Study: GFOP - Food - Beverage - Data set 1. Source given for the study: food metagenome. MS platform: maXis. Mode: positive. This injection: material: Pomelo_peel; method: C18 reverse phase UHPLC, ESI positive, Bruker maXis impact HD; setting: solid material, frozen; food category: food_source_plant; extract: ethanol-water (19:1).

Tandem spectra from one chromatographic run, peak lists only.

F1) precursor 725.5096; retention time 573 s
'95.0850' '4';
'109.1011' '2';
'121.1013' '2';
'123.1179' '4';
'148.9980' '22';
'163.1488' '2';
'165.1614' '2';
'183.0406' '4';
'245.2260' '2';
'263.2361' '6';
'264.2453' '2';
'265.2534' '2';
'337.2737' '5';
'338.2736' '2';
'339.2875' '3';
'467.2551' '3';
'575.5029' '5';
'576.4976' '3';
'597.4879' '12';
'598.4863' '8';
'599.5033' '38';
'600.5068' '14';
'601.5179' '22';
'602.5212' '6';
'603.5333' '2';
'723.4926' '19';
'723.6014' '100';
'725.4988' '2'

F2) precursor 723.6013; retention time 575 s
'148.9964' '3';
'263.2361' '1';
'337.2760' '1';
'575.5005' '1';
'595.4709' '1';
'597.4831' '2';
'598.4932' '1';
'599.5026' '6';
'600.5056' '2';
'601.5175' '3';
'721.4937' '1';
'723.6011' '100'

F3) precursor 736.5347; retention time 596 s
'184.0794' '1';
'736.5338' '100'

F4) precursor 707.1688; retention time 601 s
'184.0734' '2';
'223.0646' '6';
'224.0672' '2';
'225.0570' '4';
'226.0643' '2';
'281.0536' '2';
'285.0114' '4';
'286.0108' '1';
'287.0069' '4';
'297.0827' '2';
'299.0669' '4';
'300.0618' '2';
'301.0591' '4';
'341.0147' '2';
'355.0693' '7';
'356.0716' '5';
'357.0683' '12';
'358.0697' '4';
'359.0291' '3';
'360.0294' '3';
'361.0258' '3';
'371.1009' '3';
'372.1052' '2';
'373.1019' '4';
'430.0913' '3';
'431.0834' '3';
'577.5063' '2';
'707.1699' '100'

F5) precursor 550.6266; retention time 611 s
'298.3483' '4';
'550.6299' '100'

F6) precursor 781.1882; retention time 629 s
'149.0434' '3';
'151.0432' '4';
'184.0730' '17';
'223.0663' '9';
'224.0645' '5';
'225.0431' '4';
'281.0517' '3';
'283.0482' '5';
'285.0114' '4';
'286.0145' '3';
'299.0599' '5';
'300.0650' '4';
'301.0602' '6';
'355.0710' '18';
'356.0716' '9';
'357.0681' '20';
'358.0693' '4';
'359.0267' '7';
'360.0274' '5';
'361.0284' '4';
'371.0979' '5';
'372.1024' '4';
'373.0975' '7';
'429.0952' '3';
'430.0910' '4';
'431.0900' '5';
'447.1205' '4';
'781.1877' '100'

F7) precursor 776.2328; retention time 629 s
'167.0553' '6';
'207.0322' '6';
'223.0633' '39';
'225.0445' '12';
'267.0005' '7';
'281.0518' '14';
'282.0544' '5';
'285.0107' '15';
'286.0102' '10';
'297.0836' '11';
'298.0860' '7';
'299.0624' '40';
'300.0606' '12';
'301.0632' '9';
'341.0181' '18';
'355.0703' '100';
'356.0714' '37';
'357.0696' '15';
'359.0314' '37';
'360.0279' '17';
'361.0250' '5';
'371.1007' '38';
'372.1021' '7';
'373.0900' '10';
'429.0899' '24';
'430.0897' '9';
'431.0873' '7';
'445.1247' '8'

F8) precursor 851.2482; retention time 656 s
'149.0450' '7';
'223.0640' '27';
'225.0437' '9';
'266.9982' '7';
'281.0513' '15';
'285.0094' '12';
'297.0860' '6';
'299.0618' '36';
'300.0631' '10';
'301.0609' '5';
'341.0175' '12';
'355.0709' '100';
'356.0721' '42';
'357.0690' '17';
'358.0700' '5';
'359.0293' '30';
'360.0300' '10';
'361.0296' '7';
'371.1024' '41';
'372.1028' '13';
'373.0968' '12';
'415.0350' '5';
'429.0895' '26';
'430.0899' '8';
'431.0889' '7';
'445.1198' '11';
'446.1221' '9';
'447.1165' '5'

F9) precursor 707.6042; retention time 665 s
'705.5904' '6';
'707.6060' '100'

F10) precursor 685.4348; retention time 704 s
'683.4399' '3';
'685.4359' '100'

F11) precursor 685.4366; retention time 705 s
'685.3235' '1';
'685.4366' '100'

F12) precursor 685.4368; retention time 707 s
'685.4364' '100'

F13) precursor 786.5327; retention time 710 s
'123.0929' '10';
'124.0874' '100';
'125.0841' '39';
'126.0853' '6';
'495.2657' '11';
'551.3301' '5';
'552.3447' '5';
'607.3915' '12';
'663.4562' '9'

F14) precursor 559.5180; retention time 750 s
'557.4272' '5';
'559.5181' '100'

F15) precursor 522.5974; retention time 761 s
'377.2213' '4';
'522.5994' '100'

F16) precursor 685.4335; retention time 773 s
'684.6369' '3';
'685.4357' '100'

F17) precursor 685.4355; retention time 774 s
'683.6137' '4';
'685.4340' '100'
